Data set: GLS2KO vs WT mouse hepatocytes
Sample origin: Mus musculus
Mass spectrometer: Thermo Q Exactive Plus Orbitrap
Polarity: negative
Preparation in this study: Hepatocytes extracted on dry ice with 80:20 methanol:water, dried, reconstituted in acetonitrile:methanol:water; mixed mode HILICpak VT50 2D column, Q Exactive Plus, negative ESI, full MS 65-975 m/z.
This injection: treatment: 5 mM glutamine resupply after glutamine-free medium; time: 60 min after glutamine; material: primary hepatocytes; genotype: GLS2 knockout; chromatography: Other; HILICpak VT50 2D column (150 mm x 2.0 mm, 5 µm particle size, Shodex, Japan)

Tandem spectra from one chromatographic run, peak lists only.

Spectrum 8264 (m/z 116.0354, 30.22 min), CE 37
62.0205(91)
72.0457(96)
89.0146(1000)

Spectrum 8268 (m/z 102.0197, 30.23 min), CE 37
56.6573(910)
58.4693(989)
72.0581(1000)
85.7331(915)
99.8081(928)

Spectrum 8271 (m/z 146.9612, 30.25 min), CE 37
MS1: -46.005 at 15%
56.7332(146)
60.1399(148)
71.2501(1000)
118.9663(322)
140.2593(171)

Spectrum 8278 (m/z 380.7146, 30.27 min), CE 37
126.9052(1000)
380.7149(138)

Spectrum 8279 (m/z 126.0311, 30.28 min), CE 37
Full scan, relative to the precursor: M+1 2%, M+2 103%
57.7546(191)
67.0472(218)
69.3508(172)
77.0417(179)
91.5977(180)
126.0310(1000)

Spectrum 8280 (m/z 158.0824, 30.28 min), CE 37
72.0456(1000)
77.2139(445)
85.0781(459)
102.4419(484)
112.8211(511)
118.2377(497)
133.4001(483)
151.5300(537)

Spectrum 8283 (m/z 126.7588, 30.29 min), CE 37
126.9051(1000)

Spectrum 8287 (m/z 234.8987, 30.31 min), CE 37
71.8414(33)
72.3542(48)
85.0044(243)
126.9051(1000)
140.2643(35)
148.3509(33)
197.2339(32)

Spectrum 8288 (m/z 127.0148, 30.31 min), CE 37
126.9050(1000)

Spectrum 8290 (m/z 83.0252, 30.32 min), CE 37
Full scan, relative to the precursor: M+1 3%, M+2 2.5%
71.2555(184)
83.0251(1000)

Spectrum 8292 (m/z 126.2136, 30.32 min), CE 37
65.8550(541)
76.7437(437)
83.9455(371)
126.2132(1000)

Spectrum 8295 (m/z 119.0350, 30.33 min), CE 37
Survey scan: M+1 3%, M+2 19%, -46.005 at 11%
72.9933(350)
75.0087(345)
119.0360(1000)
